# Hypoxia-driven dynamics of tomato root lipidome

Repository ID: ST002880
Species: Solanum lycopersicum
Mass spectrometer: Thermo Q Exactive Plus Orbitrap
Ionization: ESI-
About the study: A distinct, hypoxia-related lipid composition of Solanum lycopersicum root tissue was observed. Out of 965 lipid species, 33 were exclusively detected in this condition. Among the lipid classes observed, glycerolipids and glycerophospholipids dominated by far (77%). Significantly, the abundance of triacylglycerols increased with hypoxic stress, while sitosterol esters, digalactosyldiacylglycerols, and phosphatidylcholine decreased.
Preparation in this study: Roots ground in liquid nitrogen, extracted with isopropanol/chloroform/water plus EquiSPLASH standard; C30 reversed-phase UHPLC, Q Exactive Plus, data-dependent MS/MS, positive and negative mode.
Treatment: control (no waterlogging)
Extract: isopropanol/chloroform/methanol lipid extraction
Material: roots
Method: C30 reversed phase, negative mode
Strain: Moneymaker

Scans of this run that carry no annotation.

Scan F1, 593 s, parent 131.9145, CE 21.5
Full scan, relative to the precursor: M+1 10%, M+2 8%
99.9244 | 7
100.9322 | 6
115.9194 | 100

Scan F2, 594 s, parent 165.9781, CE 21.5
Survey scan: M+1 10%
86.8816 | 1
90.9225 | 1
165.9781 | 100

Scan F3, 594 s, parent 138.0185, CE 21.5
59.0357 | 2
94.0362 | 3
108.0201 | 7
111.0072 | 3
130.1107 | 2
138.0184 | 100

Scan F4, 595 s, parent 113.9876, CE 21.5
68.9943 | 100
69.9976 | 100
97.9298 | 59
113.9877 | 19

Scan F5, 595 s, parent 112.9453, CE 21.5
68.9942 | 100

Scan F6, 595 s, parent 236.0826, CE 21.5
70.9273 | 49
91.9300 | 20
103.9187 | 41
135.9922 | 11
145.9300 | 18
174.0082 | 20
176.0244 | 79
178.0401 | 100
204.9395 | 13
236.0829 | 35

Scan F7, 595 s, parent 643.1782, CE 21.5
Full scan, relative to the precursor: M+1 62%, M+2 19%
100.9321 | 24
115.9193 | 45
158.9746 | 100
183.1461 | 5
225.9419 | 5
262.8066 | 4
378.0864 | 5
386.7359 | 4
465.9984 | 5
522.1572 | 5

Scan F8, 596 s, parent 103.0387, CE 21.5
57.0331 | 100
59.0487 | 22
99.9242 | 28
100.9247 | 88
103.0388 | 31

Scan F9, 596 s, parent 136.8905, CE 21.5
93.0331 | 12
108.0203 | 1
136.8906 | 100

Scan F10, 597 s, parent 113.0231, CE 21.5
68.9943 | 100

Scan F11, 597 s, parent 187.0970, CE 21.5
115.9199 | 3
125.0959 | 44
126.0993 | 3
142.8972 | 8
143.1066 | 3
143.8974 | 5
158.8925 | 12
159.8929 | 19
169.0855 | 4
187.0970 | 100

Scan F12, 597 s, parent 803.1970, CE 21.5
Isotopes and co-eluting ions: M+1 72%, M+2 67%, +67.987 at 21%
69.9603 | 18
69.9646 | 23
91.0206 | 23
165.0399 | 100
223.0279 | 56
239.0593 | 66
313.0772 | 6
360.9122 | 5
750.4916 | 5
753.4751 | 5

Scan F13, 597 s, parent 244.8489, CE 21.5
71.0478 | 8
71.0530 | 17
71.0565 | 9
73.9624 | 6
99.9243 | 20
102.9784 | 5
160.8922 | 6
180.9883 | 15
200.8582 | 100
201.8483 | 8

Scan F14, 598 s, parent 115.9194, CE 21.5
99.9244 | 11
115.9194 | 100

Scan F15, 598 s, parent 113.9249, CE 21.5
68.9943 | 29
69.9976 | 25
70.9418 | 2
97.9299 | 12
113.9249 | 100

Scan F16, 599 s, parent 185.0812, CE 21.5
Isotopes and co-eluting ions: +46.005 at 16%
83.0851 | 9
99.9243 | 20
115.0387 | 11
125.0960 | 28
136.0777 | 11
140.8987 | 52
141.0910 | 98
156.8934 | 100
185.0809 | 67

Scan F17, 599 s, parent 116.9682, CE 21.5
99.9244 | 100
100.9246 | 13
116.9682 | 7

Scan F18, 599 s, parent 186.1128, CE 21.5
99.9246 | 5
112.9846 | 4
119.0604 | 4
125.0958 | 49
137.9099 | 4
142.8975 | 6
158.8922 | 12
186.1127 | 100

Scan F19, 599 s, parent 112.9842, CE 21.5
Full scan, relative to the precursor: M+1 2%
68.9942 | 100
112.9842 | 10

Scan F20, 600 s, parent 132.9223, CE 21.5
100.9322 | 10
115.9194 | 100
116.9197 | 4
132.9222 | 22

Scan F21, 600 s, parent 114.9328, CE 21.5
68.9943 | 11
97.9299 | 11
99.9244 | 86
114.9327 | 100

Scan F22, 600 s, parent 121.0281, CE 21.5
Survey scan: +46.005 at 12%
62.9818 | 2
94.0281 | 4
102.9325 | 2
121.0282 | 100

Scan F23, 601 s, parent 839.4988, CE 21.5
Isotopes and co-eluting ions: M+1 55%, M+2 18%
71.0518 | 3
71.0563 | 2
71.0593 | 1
120.9455 | 1
225.8982 | 1
257.1006 | 1
277.2189 | 1
486.3135 | 1
779.5063 | 2
839.4990 | 100

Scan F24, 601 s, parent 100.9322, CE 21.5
99.9244 | 24
100.9016 | 1
100.9246 | 22
100.9322 | 100
100.9664 | 1

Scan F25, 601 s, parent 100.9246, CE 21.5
99.9244 | 28
100.9019 | 1
100.9246 | 24
100.9322 | 100
100.9667 | 1

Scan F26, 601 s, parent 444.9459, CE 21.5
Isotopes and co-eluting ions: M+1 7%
91.9263 | 100
380.1201 | 98
392.3841 | 81
412.1097 | 85

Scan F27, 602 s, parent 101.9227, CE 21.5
99.9243 | 100
101.9227 | 64

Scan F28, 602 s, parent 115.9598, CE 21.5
99.9244 | 100
115.9628 | 4

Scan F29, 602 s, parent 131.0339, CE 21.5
85.0643 | 6
87.0437 | 19
98.9375 | 5
99.9243 | 25
113.9249 | 100
131.0338 | 8

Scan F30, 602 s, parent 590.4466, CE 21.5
53.0684 | 2
70.9056 | 10
97.9362 | 2
97.9466 | 2
213.8289 | 2
365.9644 | 2
442.5387 | 2
453.0739 | 3
590.4464 | 100

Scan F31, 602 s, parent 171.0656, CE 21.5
67.0686 | 12
71.0523 | 43
71.0563 | 28
71.0595 | 17
109.0644 | 24
127.0751 | 100
171.0652 | 45

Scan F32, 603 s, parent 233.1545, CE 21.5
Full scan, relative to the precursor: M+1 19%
81.0713 | 1
227.7743 | 1
233.1542 | 100

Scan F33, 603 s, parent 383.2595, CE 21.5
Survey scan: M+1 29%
383.1880 | 6
383.2065 | 5
383.2595 | 100
383.3529 | 6

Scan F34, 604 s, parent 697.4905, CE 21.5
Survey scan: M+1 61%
58.0784 | 2
70.0608 | 15
125.0959 | 5
187.0965 | 8
243.1229 | 4
261.1329 | 2
283.2651 | 4
431.2280 | 8
527.3944 | 16
697.4901 | 100

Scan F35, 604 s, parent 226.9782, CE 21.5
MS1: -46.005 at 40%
53.0131 | 4
68.9942 | 8
112.9842 | 100
158.9757 | 5

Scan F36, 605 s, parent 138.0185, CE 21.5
102.9462 | 3
108.0203 | 11
123.0410 | 3
131.0235 | 3
138.0185 | 100

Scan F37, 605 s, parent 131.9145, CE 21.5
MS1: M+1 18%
99.9243 | 9
100.9322 | 6
115.9194 | 100

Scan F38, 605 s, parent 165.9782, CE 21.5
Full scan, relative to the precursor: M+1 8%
116.9272 | 2
117.1172 | 2
165.9781 | 100

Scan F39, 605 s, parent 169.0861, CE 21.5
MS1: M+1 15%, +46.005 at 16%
83.0489 | 8
97.0642 | 5
125.0591 | 12
125.0959 | 100
127.0388 | 5
169.0858 | 43

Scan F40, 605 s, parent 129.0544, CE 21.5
84.9838 | 53
85.0279 | 76
99.9243 | 100
101.0228 | 23
129.0547 | 74

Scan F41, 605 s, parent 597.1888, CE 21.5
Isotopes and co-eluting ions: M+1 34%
97.9087 | 5
100.9323 | 16
112.9843 | 13
115.9194 | 48
158.9745 | 100
360.8614 | 6
396.3370 | 5
516.0704 | 5

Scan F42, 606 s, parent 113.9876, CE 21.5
68.9943 | 100
69.9976 | 86
97.9299 | 21
113.9875 | 19

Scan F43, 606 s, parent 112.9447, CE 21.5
68.9943 | 100

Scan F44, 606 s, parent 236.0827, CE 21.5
87.9236 | 8
91.9299 | 27
103.9187 | 25
145.9299 | 10
174.0084 | 19
176.0243 | 61
178.0402 | 100
236.0839 | 16

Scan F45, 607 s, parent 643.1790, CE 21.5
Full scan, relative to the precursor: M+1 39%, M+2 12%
53.0095 | 6
69.9029 | 5
70.0375 | 53
100.9324 | 25
115.9194 | 53
131.0647 | 5
158.9747 | 100
436.7604 | 5

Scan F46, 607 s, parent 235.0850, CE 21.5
66.9827 | 17
90.9321 | 58
103.9189 | 34
128.9845 | 22
145.0163 | 100
146.9585 | 74
158.1001 | 18
173.0114 | 24
176.0246 | 20
178.0404 | 58

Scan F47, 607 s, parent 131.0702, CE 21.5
85.0643 | 17
87.0437 | 35
98.9377 | 8
99.9242 | 29
113.9249 | 100
131.0701 | 28

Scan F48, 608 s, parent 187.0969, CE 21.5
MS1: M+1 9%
59.0122 | 4
99.9242 | 5
115.9194 | 3
125.0959 | 54
142.8971 | 11
143.0709 | 3
143.8976 | 9
158.8922 | 12
159.8934 | 16
187.0969 | 100

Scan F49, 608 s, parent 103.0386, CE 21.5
57.0331 | 100
59.0488 | 30
99.9243 | 20
100.9246 | 50
103.0386 | 37

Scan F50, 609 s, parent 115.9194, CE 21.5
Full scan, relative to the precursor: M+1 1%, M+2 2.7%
99.9243 | 12
115.9194 | 100

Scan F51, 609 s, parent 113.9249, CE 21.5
68.9943 | 52
69.9976 | 50
97.9299 | 13
113.9249 | 100

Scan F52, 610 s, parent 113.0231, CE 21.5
68.9943 | 100

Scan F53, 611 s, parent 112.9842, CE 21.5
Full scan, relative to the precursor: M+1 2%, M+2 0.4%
68.9943 | 100
112.9843 | 10

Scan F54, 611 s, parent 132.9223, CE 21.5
100.9322 | 8
115.9194 | 100
116.9196 | 4
132.9222 | 18

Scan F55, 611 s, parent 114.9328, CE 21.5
68.9942 | 17
97.9299 | 11
99.9244 | 79
114.9328 | 100

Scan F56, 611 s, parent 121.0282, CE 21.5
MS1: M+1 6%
66.0261 | 3
76.0834 | 2
94.0283 | 4
121.0282 | 100

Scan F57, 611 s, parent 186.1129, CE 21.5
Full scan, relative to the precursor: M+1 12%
125.0958 | 54
140.0365 | 4
142.8969 | 11
158.8923 | 17
186.1127 | 100

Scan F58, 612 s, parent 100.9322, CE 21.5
99.9244 | 29
100.8976 | 1
100.9030 | 1
100.9246 | 27
100.9322 | 100
100.9653 | 1

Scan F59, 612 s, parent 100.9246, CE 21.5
99.9244 | 34
100.8977 | 1
100.9030 | 1
100.9246 | 30
100.9322 | 100
100.9637 | 1

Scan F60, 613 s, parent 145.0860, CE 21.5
99.9246 | 5
100.9322 | 57
101.9323 | 6
115.9194 | 100
116.9193 | 8
116.9272 | 4

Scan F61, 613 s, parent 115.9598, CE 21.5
70.5272 | 14
99.9243 | 100

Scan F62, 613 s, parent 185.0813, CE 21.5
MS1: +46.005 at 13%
96.0036 | 9
123.0797 | 13
125.0960 | 16
140.8984 | 52
141.0910 | 78
143.0738 | 8
156.8938 | 100
185.0811 | 66

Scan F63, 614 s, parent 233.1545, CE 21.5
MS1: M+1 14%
152.1488 | 1
188.9401 | 1
233.1542 | 100

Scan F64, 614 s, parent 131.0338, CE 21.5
71.0459 | 5
71.0531 | 21
71.0569 | 14
85.0641 | 14
87.0437 | 32
98.9378 | 6
99.9245 | 31
106.9502 | 5
113.9249 | 100
131.0337 | 13

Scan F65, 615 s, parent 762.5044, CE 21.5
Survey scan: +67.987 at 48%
277.2174 | 100
502.2939 | 6
762.5086 | 20

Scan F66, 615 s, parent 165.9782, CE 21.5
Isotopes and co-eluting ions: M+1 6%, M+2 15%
57.9744 | 1
165.9781 | 100

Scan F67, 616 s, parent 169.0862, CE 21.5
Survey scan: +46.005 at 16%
58.0376 | 4
63.9218 | 5
69.0329 | 5
71.0487 | 8
75.9527 | 5
97.0644 | 8
125.0594 | 6
125.0959 | 100
169.0858 | 45

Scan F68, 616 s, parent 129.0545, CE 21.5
84.9836 | 50
85.0281 | 68
99.9241 | 100
129.0543 | 48

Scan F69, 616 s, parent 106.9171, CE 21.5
53.0056 | 24
63.8966 | 27
65.0129 | 40
65.9970 | 41
106.9171 | 100

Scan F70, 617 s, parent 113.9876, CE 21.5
68.9943 | 100
69.9976 | 88
97.9300 | 28
113.9877 | 17

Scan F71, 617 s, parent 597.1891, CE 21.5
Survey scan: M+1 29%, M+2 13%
100.9322 | 17
112.9844 | 17
115.9195 | 45
158.9745 | 100
180.1455 | 5
196.0642 | 4
326.6953 | 4
542.3668 | 6
578.1583 | 5

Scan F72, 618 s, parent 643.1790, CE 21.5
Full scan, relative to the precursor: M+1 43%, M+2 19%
100.9321 | 17
115.9193 | 42
158.9744 | 100

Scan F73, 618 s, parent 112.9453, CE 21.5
68.8303 | 4
68.9943 | 100

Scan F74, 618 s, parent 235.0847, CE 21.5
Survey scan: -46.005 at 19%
81.9888 | 23
89.9243 | 22
90.9322 | 54
102.9320 | 21
128.9852 | 24
145.0159 | 100
146.9587 | 49
173.0097 | 26
178.0404 | 26
202.9391 | 29

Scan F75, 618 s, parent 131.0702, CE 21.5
70.0265 | 15
70.0308 | 14
85.0644 | 5
87.0436 | 21
98.9377 | 5
99.9245 | 24
113.9249 | 100
131.0702 | 19

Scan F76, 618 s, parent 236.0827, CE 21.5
68.0226 | 11
91.9300 | 31
103.9188 | 32
109.0120 | 11
145.9297 | 17
174.0085 | 34
176.0248 | 91
178.0398 | 100
236.0842 | 29

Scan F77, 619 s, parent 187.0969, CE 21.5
99.9242 | 4
113.9255 | 3
115.9190 | 3
125.0959 | 51
126.0996 | 5
142.8974 | 15
143.8978 | 11
158.8924 | 21
159.8932 | 21
187.0970 | 100

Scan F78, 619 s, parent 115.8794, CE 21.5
70.2465 | 14
99.9244 | 100

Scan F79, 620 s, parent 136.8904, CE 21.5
58.0122 | 3
70.9958 | 7
71.0000 | 11
93.0333 | 25
136.8905 | 100

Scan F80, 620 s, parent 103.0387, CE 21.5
57.0331 | 100
59.0487 | 29
99.9244 | 29
100.9245 | 56
103.0387 | 33

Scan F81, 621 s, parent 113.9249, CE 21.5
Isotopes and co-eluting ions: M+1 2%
68.9098 | 17
68.9943 | 29
69.9977 | 25
97.9300 | 14
113.9249 | 100

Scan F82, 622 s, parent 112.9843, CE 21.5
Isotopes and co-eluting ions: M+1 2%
68.9943 | 100
112.9843 | 9

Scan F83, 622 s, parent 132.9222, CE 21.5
100.9322 | 9
115.9194 | 100
116.9197 | 4
132.9222 | 20

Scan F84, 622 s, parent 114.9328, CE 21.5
68.9942 | 11
97.9299 | 11
99.9244 | 77
114.9328 | 100

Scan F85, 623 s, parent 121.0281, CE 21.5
52.9934 | 2
69.8802 | 13
71.8956 | 3
94.0287 | 4
121.0282 | 100

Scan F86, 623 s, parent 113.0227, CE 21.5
68.9943 | 100

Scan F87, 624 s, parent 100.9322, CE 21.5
83.9292 | 1
100.9322 | 100

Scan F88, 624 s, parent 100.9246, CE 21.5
99.9244 | 29
100.8995 | 1
100.9246 | 28
100.9322 | 100
100.9609 | 1

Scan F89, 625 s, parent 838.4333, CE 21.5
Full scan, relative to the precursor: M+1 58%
308.6884 | 3
353.9629 | 3
377.9497 | 3
468.1629 | 6
624.7547 | 4
756.6494 | 3
802.4172 | 4
820.4211 | 15
834.3950 | 4
838.4333 | 100

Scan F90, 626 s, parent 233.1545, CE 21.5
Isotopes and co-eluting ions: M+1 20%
80.0462 | 1
174.0697 | 1
188.9426 | 2
233.1542 | 100

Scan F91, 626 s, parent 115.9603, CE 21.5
70.4105 | 10
99.9244 | 100
115.9613 | 6

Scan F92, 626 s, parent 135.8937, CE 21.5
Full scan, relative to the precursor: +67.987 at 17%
56.4373 | 3
69.4456 | 44
91.1627 | 3
93.0333 | 4
97.2664 | 3
104.7986 | 3
110.0649 | 3
135.8936 | 100

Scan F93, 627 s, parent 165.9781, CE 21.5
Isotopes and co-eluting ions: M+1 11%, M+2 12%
103.1331 | 2
165.9781 | 100

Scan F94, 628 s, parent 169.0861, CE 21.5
71.0487 | 6
86.9171 | 6
97.0643 | 5
125.0594 | 9
125.0959 | 100
169.0859 | 52

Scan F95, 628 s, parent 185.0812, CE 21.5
68.8941 | 5
99.9242 | 8
104.8732 | 5
123.0802 | 6
125.0960 | 10
140.8986 | 54
141.0910 | 41
156.0457 | 5
156.8938 | 100
185.0814 | 37

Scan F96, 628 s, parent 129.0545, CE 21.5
84.9371 | 33
85.0278 | 56
99.9244 | 100
101.0227 | 34
129.0542 | 38

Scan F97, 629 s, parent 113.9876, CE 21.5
68.9943 | 100
69.9976 | 84
97.9299 | 38
113.9877 | 17

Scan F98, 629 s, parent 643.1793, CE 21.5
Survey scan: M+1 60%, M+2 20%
70.0300 | 26
100.9322 | 27
115.9194 | 59
158.9745 | 100

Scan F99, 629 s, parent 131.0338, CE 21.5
85.0644 | 7
87.0438 | 20
98.9380 | 4
99.9243 | 31
113.9249 | 100
131.0336 | 7

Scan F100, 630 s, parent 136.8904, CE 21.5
93.0332 | 12
108.8981 | 2
109.0289 | 2
136.8906 | 100

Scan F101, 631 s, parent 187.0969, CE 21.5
99.9244 | 3
115.9199 | 4
116.9273 | 3
125.0960 | 48
126.0994 | 4
142.8971 | 10
143.8977 | 12
158.8923 | 15
159.8931 | 18
187.0971 | 100

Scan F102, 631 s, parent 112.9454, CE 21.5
68.9943 | 100

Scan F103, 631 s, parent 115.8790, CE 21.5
70.2463 | 11
99.9244 | 100
115.8802 | 5

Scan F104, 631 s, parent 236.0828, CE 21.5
70.9985 | 45
91.9302 | 15
103.9188 | 23
105.9344 | 8
113.8992 | 8
174.0088 | 24
176.0246 | 65
178.0403 | 100
190.9267 | 9
236.0830 | 26

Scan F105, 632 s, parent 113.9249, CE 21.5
68.9943 | 35
69.9976 | 28
97.9298 | 13
113.9249 | 100

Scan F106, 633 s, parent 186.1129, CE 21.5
80.9914 | 4
84.1119 | 4
125.0958 | 51
140.9161 | 5
142.8970 | 16
158.8923 | 14
186.1127 | 100

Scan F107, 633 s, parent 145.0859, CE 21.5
99.9245 | 7
100.9322 | 78
101.9323 | 8
115.9194 | 100
116.9194 | 11
116.9272 | 4

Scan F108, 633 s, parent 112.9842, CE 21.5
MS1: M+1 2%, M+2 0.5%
68.9943 | 100
112.9843 | 10

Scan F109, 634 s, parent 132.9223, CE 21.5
100.9322 | 9
115.9194 | 100
116.9195 | 5
132.9223 | 20

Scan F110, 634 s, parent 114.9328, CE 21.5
68.9942 | 15
97.9298 | 10
99.9243 | 78
114.9328 | 100

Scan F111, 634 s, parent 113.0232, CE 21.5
68.9942 | 100

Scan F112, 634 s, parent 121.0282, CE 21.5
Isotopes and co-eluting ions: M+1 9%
58.0081 | 3
59.0253 | 3
94.0285 | 5
121.0282 | 100

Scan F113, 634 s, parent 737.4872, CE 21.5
71.0512 | 14
71.0553 | 7
277.2174 | 61
278.1910 | 7
278.2209 | 100
279.2233 | 54
280.2265 | 16
476.2675 | 6
737.4893 | 49

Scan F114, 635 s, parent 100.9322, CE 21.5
99.9244 | 26
100.8970 | 1
100.9246 | 22
100.9322 | 100

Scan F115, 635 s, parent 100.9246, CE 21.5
99.9244 | 31
100.8986 | 1
100.9246 | 29
100.9322 | 100
100.9625 | 1

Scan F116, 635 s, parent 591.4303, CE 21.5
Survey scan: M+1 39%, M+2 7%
257.2122 | 100
333.2108 | 9
591.4303 | 34

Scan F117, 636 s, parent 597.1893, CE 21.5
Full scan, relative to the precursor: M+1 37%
71.0264 | 15
100.9321 | 22
112.9842 | 14
115.9194 | 44
125.0960 | 12
158.9744 | 100

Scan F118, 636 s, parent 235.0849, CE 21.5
90.9321 | 42
102.9320 | 25
103.9188 | 40
106.9270 | 37
128.9842 | 31
145.0164 | 100
146.9584 | 67
157.8968 | 20
176.0240 | 18
219.0347 | 39
